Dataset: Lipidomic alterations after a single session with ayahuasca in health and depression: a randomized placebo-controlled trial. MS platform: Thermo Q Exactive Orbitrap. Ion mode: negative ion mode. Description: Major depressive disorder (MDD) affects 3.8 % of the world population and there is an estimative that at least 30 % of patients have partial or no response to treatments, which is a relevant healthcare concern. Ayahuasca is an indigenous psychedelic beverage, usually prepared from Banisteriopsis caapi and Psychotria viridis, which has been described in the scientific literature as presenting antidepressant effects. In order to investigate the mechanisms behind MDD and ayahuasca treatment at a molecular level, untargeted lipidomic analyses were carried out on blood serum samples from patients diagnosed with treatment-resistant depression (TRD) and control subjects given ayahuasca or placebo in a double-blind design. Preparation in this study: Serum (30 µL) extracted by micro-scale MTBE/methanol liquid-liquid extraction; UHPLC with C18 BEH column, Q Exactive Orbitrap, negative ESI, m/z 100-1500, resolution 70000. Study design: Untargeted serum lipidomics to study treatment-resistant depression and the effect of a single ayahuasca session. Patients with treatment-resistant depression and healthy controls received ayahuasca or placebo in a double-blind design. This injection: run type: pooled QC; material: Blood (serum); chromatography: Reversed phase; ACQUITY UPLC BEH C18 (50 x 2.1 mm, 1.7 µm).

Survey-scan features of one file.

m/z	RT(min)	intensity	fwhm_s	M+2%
637.3053	8.90	2.4e5	28	-
625.2863	8.90	2.1e5	43	-
234.9756	8.90	1.8e5	21	-
715.2866	8.90	1.6e5	7	-
484.2645	8.91	3.9e5	9	-
697.3266	8.91	3.8e5	32	-
621.2624	8.91	2.9e5	24	-
255.9489	8.91	1.6e5	19	-
336.9643	8.91	1.5e5	4	-
137.0608	8.91	1.2e5	4	-
365.0316	8.93	2.9e5	45	-
228.2049	8.93	2.6e5	86	-
621.2076	8.93	2.1e5	27	-
839.5750	8.93	2.0e5	10	-
229.1443	8.93	2.0e5	12	-
359.2078	8.93	2.0e5	5	-
116.5792	8.93	1.8e5	68	-
187.1341	8.93	1.4e5	11	-
257.2392	8.93	1.1e5	6	-
137.0271	8.94	3.2e5	4	-
519.3486	8.94	2.4e5	28	-
520.3516	8.94	2.2e5	9	-
401.2185	8.94	2.0e5	39	-
126.9050	8.94	1.7e5	72	-
196.9943	8.94	1.5e5	18	-
473.2819	8.94	1.2e5	6	-
173.0454	8.94	1.2e5	9	-
393.1705	8.94	1.1e5	7	-
202.0295	8.95	3.3e5	6	-
537.4874	8.95	2.0e5	9	-
776.6151	8.95	1.7e5	6	-
279.0390	8.95	1.5e5	11	-
503.2857	8.95	1.3e5	9	-
855.5920	8.96	2.2e5	53	-
551.3426	8.96	1.9e5	6	-
588.3072	8.96	1.7e5	4	-
616.2721	8.97	3.3e5	14	-
508.4807	8.97	2.9e5	23	-
185.1182	8.97	2.4e5	11	-
766.2891	8.97	1.9e5	10	-
461.2400	8.97	1.8e5	7	-
241.1445	8.97	1.7e5	110	-
159.9788	8.97	1.6e5	9	-
659.5496	8.97	1.5e5	12	-
299.1863	8.97	1.3e5	5	-
194.9886	8.97	1.3e5	9	-
116.0799	8.97	1.2e5	12	-
137.0274	8.98	3.7e5	9	-
357.1918	8.98	2.4e5	18	-
199.1339	8.98	1.7e5	28	-
442.9794	8.98	1.6e5	9	-
364.9854	8.98	1.6e5	22	-
264.9461	8.98	1.6e5	14	-
694.2478	8.99	1.9e5	9	-
425.3643	8.99	1.8e5	7	-
676.2925	9.01	2.8e5	6	-
396.9833	9.01	2.2e5	12	-
509.3155	9.01	2.1e5	17	-
887.5646	9.01	2.0e5	6	-
558.3030	9.01	1.6e5	7	-
248.0798	9.01	1.6e5	6	-
431.2278	9.01	1.6e5	8	-
141.0532	9.01	1.2e5	5	-
621.2988	9.02	2.8e5	42	-
284.0302	9.02	2.7e5	27	-
116.2039	9.02	2.1e5	50	-
633.4941	9.02	1.6e5	7	-
497.3157	9.03	3.6e5	57	-
141.0225	9.03	3.5e5	24	-
465.2339	9.03	2.8e5	5	-
139.0070	9.03	2.4e5	15	-
793.5672	9.03	2.4e5	12	-
389.2902	9.03	1.8e5	39	-
377.0034	9.03	1.7e5	21	-
408.2862	9.03	1.6e5	10	-
217.0133	9.04	4.2e5	7	-
465.3611	9.04	3.8e5	61	-
548.2581	9.04	3.1e5	20	-
387.2750	9.04	2.0e5	9	-
369.3011	9.04	2.0e5	82	-
200.1737	9.04	1.8e5	10	-
495.3178	9.04	1.7e5	17	-
146.0248	9.04	1.7e5	5	-
387.2028	9.04	1.6e5	11	-
411.3485	9.04	1.4e5	7	-
367.3582	9.06	3.2e5	24	-
496.3406	9.06	2.0e5	12	-
389.1816	9.06	1.7e5	12	-
343.1758	9.06	1.5e5	6	-
276.9316	9.06	1.5e5	5	-
173.0818	9.06	1.5e5	11	-
168.0197	9.06	1.5e5	4	-
405.2135	9.06	1.4e5	7	-
842.5914	9.06	1.4e5	7	-
176.9809	9.06	1.2e5	8	-
602.3099	9.07	4.5e5	99	-
525.3093	9.07	2.7e5	62	-
637.3058	9.07	2.4e5	16	-
203.0294	9.07	2.1e5	35	-
463.3286	9.08	3.0e5	11	-
219.9993	9.08	1.9e5	7	-
209.0043	9.08	1.5e5	7	-
245.9970	9.08	1.4e5	18	-
315.1810	9.08	1.4e5	6	-
715.2861	9.09	2.5e5	20	-
187.0975	9.09	2.1e5	42	-
157.0505	9.09	1.9e5	32	-
433.3169	9.09	1.9e5	18	-
327.2539	9.09	1.8e5	22	-
442.9795	9.09	1.7e5	31	-
547.2961	9.11	3.9e5	14	-
717.4618	9.11	2.0e5	19	-
698.3289	9.11	1.8e5	16	-
356.9647	9.11	1.7e5	9	-
418.9136	9.11	1.6e5	4	-
370.8690	9.12	2.4e5	8	-
224.9928	9.12	2.0e5	29	-
577.5207	9.12	2.0e5	14	-
716.2873	9.12	2.0e5	6	-
287.0446	9.12	2.0e5	60	-
361.0117	9.12	1.9e5	22	-
216.9176	9.12	1.9e5	43	-
301.1655	9.12	1.9e5	25	-
227.1653	9.12	1.6e5	96	-
375.2028	9.12	1.6e5	4	-
548.2980	9.13	2.4e5	11	-
239.1286	9.13	2.2e5	7	-
270.2525	9.13	1.6e5	16	-
162.0197	9.13	1.6e5	6	-
407.2666	9.13	1.4e5	6	-
217.1081	9.13	1.4e5	10	-
116.0799	9.13	1.3e5	11	-
301.0774	9.13	1.2e5	7	-
357.1561	9.13	1.1e5	4	-
271.2281	9.14	2.0e5	61	-
517.2796	9.14	1.7e5	27	-
314.9154	9.14	1.7e5	17	-
619.3253	9.14	1.6e5	6	-
268.9016	9.14	1.4e5	6	-
298.2468	9.14	1.4e5	7	-
186.1135	9.14	1.3e5	4	-
188.0353	9.14	1.1e5	6	-
471.2909	9.15	2.5e5	5	-
582.3768	9.15	2.4e5	14	-
259.1552	9.15	1.6e5	39	-
541.3464	9.15	1.6e5	23	-
566.3803	9.15	1.5e5	11	-
532.9824	9.15	1.4e5	13	-
189.9796	9.15	1.2e5	6	-
345.1554	9.16	1.9e5	51	-
229.0448	9.16	1.4e5	12	-
392.9051	9.16	1.4e5	20	-
163.0401	9.16	1.3e5	6	-
457.2813	9.16	1.1e5	6	-
315.1808	9.16	1.0e5	9	-
248.0798	9.18	2.2e5	5	-
173.1182	9.18	1.4e5	18	-
126.9050	9.18	1.4e5	21	-
465.0448	9.19	3.6e5	6	-
465.2533	9.19	2.4e5	16	-
787.5969	9.19	2.4e5	32	-
144.1111	9.19	2.4e5	13	-
741.2963	9.19	1.3e5	9	-
137.0274	9.20	4.4e5	10	-
211.1340	9.20	1.9e5	32	-
694.2469	9.20	1.6e5	13	-
658.3719	9.20	1.5e5	6	-
466.5823	9.20	1.4e5	11	-
255.9489	9.20	1.4e5	11	-
677.2901	9.20	1.3e5	4	-
127.0764	9.20	1.2e5	5	-
336.9096	9.20	1.2e5	7	-
586.3336	9.21	2.7e5	11	-
441.0179	9.21	2.1e5	35	-
168.0196	9.21	1.7e5	11	-
283.1552	9.21	1.5e5	12	-
231.0874	9.21	1.5e5	7	-
529.2687	9.21	1.3e5	6	-
495.3183	9.21	1.3e5	5	-
403.2696	9.21	1.2e5	7	-
641.2612	9.22	2.7e5	40	-
123.9020	9.22	1.6e5	24	-
522.2381	9.22	1.2e5	8	-
341.2335	9.22	1.1e5	9	-
141.0109	9.23	2.6e5	8	-
135.0451	9.23	2.4e5	53	-
176.9808	9.23	1.4e5	5	-
234.1579	9.23	1.3e5	13	-
276.9313	9.23	1.3e5	9	-
371.2076	9.23	1.2e5	7	-
197.3092	9.23	9.7e4	11	-
185.1183	9.25	2.5e5	29	-
681.3016	9.25	1.5e5	11	-
225.1133	9.25	1.5e5	11	-
378.0590	9.25	1.1e5	7	-
579.5348	9.26	1.8e5	16	-
412.9506	9.26	1.3e5	9	-
317.1967	9.26	1.2e5	7	-
459.2607	9.26	1.2e5	7	-
408.2862	9.26	1.0e5	9	-
180.0665	9.27	2.1e5	6	-
387.3293	9.27	1.7e5	6	-
245.1030	9.27	1.3e5	6	-
257.2396	9.27	1.2e5	4	-
259.1188	9.27	1.1e5	5	-
229.1079	9.28	1.7e5	4	-
597.2175	9.28	1.7e5	7	-
125.0971	9.28	1.6e5	37	-
168.0302	9.28	1.6e5	9	-
767.2848	9.28	1.3e5	8	-
418.9136	9.28	1.2e5	6	-
345.1915	9.28	1.2e5	7	-
776.6160	9.28	1.2e5	11	-
639.5684	9.30	3.9e5	14	-
256.9459	9.30	1.7e5	43	-
146.9690	9.30	1.4e5	3	-
413.2181	9.30	1.2e5	5	-
615.5229	9.31	1.4e5	9	-
509.3154	9.31	1.2e5	12	-
431.2282	9.32	1.6e5	22	-
361.1867	9.32	1.2e5	7	-
577.5200	9.32	1.2e5	6	-
375.2027	9.32	1.1e5	6	-
285.2069	9.33	1.4e5	11	-
194.9278	9.33	1.2e5	5	-
360.0168	9.34	1.9e5	40	-
642.5422	9.34	1.8e5	14	-
471.2927	9.34	1.8e5	7	-
173.1182	9.34	1.6e5	46	-
486.3104	9.34	1.5e5	28	-
127.9965	9.34	1.4e5	13	-
141.0112	9.35	2.7e5	12	-
132.8678	9.35	2.1e5	69	-
658.3725	9.35	1.5e5	17	-
371.1705	9.35	1.3e5	14	-
621.0007	9.35	1.3e5	6	-
298.2468	9.35	1.1e5	20	-
221.0666	9.37	3.2e5	5	-
245.9971	9.37	1.4e5	9	-
159.1026	9.37	1.1e5	5	-
379.2518	9.37	1.1e5	12	-
137.0271	9.38	3.2e5	6	-
301.1296	9.38	1.1e5	13	-
203.0297	9.39	2.2e5	68	-
113.0608	9.39	1.6e5	35	-
255.1240	9.39	1.6e5	19	-
204.0262	9.39	1.5e5	12	-
433.3170	9.39	1.3e5	11	-
363.0427	9.39	1.1e5	9	-
519.3493	9.39	1.1e5	7	-
522.2382	9.39	8.9e4	7	-
548.3154	9.39	8.7e4	7	-
588.3068	9.40	2.0e5	21	-
465.5811	9.40	1.8e5	9	-
331.1761	9.40	1.5e5	4	-
566.3805	9.40	1.4e5	6	-
448.9969	9.40	1.4e5	7	-
186.1136	9.40	1.4e5	11	-
597.3487	9.40	1.3e5	13	-
694.2481	9.40	1.1e5	4	-
202.0294	9.41	3.0e5	6	-
637.3059	9.41	1.9e5	44	-
803.2622	9.41	1.4e5	4	-
623.5613	9.41	1.4e5	7	-
389.1814	9.41	1.1e5	10	-
840.5750	9.41	1.1e5	10	-
673.3478	9.41	9.6e4	7	-
194.9886	9.41	9.5e4	9	-
403.2334	9.41	9.0e4	9	-
371.2077	9.43	1.6e5	15	-
333.1554	9.43	1.5e5	14	-
741.2960	9.43	1.4e5	4	-
229.1444	9.43	1.3e5	14	-
354.0142	9.43	9.6e4	7	-
508.4812	9.44	1.8e5	4	-
871.6257	9.44	1.7e5	43	-
156.9984	9.44	1.6e5	14	-
868.6068	9.44	1.4e5	7	-
604.2521	9.44	1.3e5	5	-
216.0045	9.44	1.2e5	7	-
579.5343	9.44	1.1e5	12	-
126.9871	9.44	9.5e4	5	-
801.2627	9.45	1.7e5	12	-
512.3275	9.45	1.4e5	12	-
343.1760	9.45	1.4e5	14	-
173.0818	9.45	1.3e5	32	-
429.2120	9.45	1.0e5	11	-
200.9451	9.46	1.6e5	3	-
194.9280	9.46	1.3e5	3	-
301.0105	9.46	1.1e5	9	-
327.2541	9.46	1.0e5	9	-
358.9460	9.46	9.0e4	5	-
141.0616	9.48	1.5e5	46	-
743.2946	9.48	1.0e5	8	-
293.8913	9.48	9.4e4	6	-
408.8692	9.48	9.2e4	9	-
234.9757	9.49	1.7e5	58	-
681.3010	9.49	1.3e5	4	-
196.9943	9.49	1.3e5	14	-
494.8985	9.49	1.1e5	3	-
532.9826	9.49	1.0e5	7	-
141.0225	9.50	2.8e5	12	-
479.3742	9.50	1.4e5	10	-
165.0408	9.50	1.3e5	6	-
225.1133	9.50	1.3e5	9	-
315.9274	9.50	1.3e5	17	-
141.0111	9.51	2.8e5	41	-
216.9195	9.51	1.8e5	6	-
378.0585	9.51	1.5e5	24	-
140.9730	9.51	1.2e5	4	-
619.3260	9.51	1.1e5	9	-
118.0411	9.51	1.1e5	9	-
209.0671	9.51	1.0e5	9	-
299.1862	9.51	1.0e5	6	-
621.0024	9.51	1.0e5	5	-
574.9658	9.51	8.6e4	3	-
565.2670	9.51	8.2e4	9	-
547.2960	9.52	1.9e5	11	-
200.1737	9.52	1.4e5	42	-
418.9134	9.52	1.0e5	6	-
892.6065	9.53	2.7e5	20	-
217.0883	9.53	1.9e5	42	-
378.9849	9.53	1.8e5	36	-
713.2957	9.53	1.4e5	12	-
665.5825	9.53	1.4e5	14	-
375.2027	9.53	1.4e5	16	-
354.0137	9.53	1.3e5	4	-
391.3059	9.53	1.1e5	8	-
642.2634	9.53	1.0e5	9	-
431.0302	9.53	9.7e4	7	-
178.0954	9.53	8.2e4	8	-
389.2181	9.55	1.3e5	6	-
162.0196	9.55	1.2e5	9	-
474.8543	9.55	9.5e4	6	-
369.3011	9.56	1.5e5	15	-
548.2580	9.56	1.3e5	14	-
623.5619	9.56	1.2e5	7	-
303.1449	9.56	1.2e5	10	-
509.3155	9.56	9.9e4	8	-
216.9944	9.57	3.9e5	53	-
280.9741	9.57	1.7e5	40	-
465.0362	9.57	1.6e5	9	-
317.1968	9.57	1.4e5	11	-
461.2397	9.57	1.3e5	8	-
257.2396	9.57	1.2e5	5	-
853.5884	9.57	1.2e5	5	-
294.1797	9.57	8.1e4	7	-
216.9171	9.58	1.8e5	21	-
893.6101	9.58	1.4e5	34	-
692.3379	9.58	1.2e5	6	-
209.9341	9.58	1.2e5	19	-
614.9847	9.58	1.1e5	22	-
126.9872	9.58	1.0e5	8	-
327.1447	9.58	9.6e4	7	-
516.9354	9.58	9.1e4	6	-
187.1339	9.59	1.3e5	19	-
428.9152	9.59	1.3e5	18	-
127.9965	9.59	1.3e5	16	-
392.9051	9.59	9.7e4	7	-
137.0274	9.61	3.2e5	5	-
870.6228	9.61	2.7e5	46	-
234.1579	9.61	1.6e5	16	-
169.0170	9.61	1.5e5	12	-
715.2863	9.61	1.3e5	27	-
311.9016	9.61	1.2e5	4	-
361.1868	9.61	1.1e5	14	-
315.1811	9.61	1.1e5	17	-
141.0920	9.61	1.1e5	12	-
371.1704	9.62	1.6e5	4	-
535.3857	9.62	1.6e5	26	-
259.1189	9.62	1.6e5	22	-
245.9969	9.62	1.5e5	6	-
245.1031	9.62	9.3e4	8	-
558.3025	9.63	1.4e5	37	-
532.9812	9.63	1.4e5	23	-
355.9778	9.63	1.3e5	5	-
346.8788	9.63	1.1e5	6	-
163.0400	9.63	1.1e5	15	-
199.0526	9.63	7.6e4	5	-
217.0137	9.64	3.6e5	6	-
475.2543	9.64	1.5e5	18	-
252.9787	9.64	1.3e5	8	-
539.3247	9.66	2.4e5	6	-
209.0041	9.66	1.4e5	10	-
437.2762	9.66	1.3e5	15	-
465.5772	9.66	1.2e5	6	-
216.0043	9.66	1.1e5	7	-
419.2288	9.66	1.0e5	4	-
359.2077	9.67	1.4e5	10	-
173.0455	9.67	1.4e5	12	-
194.9280	9.67	1.3e5	6	-
543.2295	9.67	1.3e5	9	-
363.0426	9.67	1.2e5	9	-
301.1657	9.67	1.2e5	20	-
309.0319	9.67	1.2e5	5	-
229.1078	9.67	1.1e5	4	-
149.0094	9.67	1.1e5	17	-
494.8987	9.67	1.0e5	11	-
148.9700	9.68	2.1e5	17	-
243.1601	9.68	1.5e5	27	-
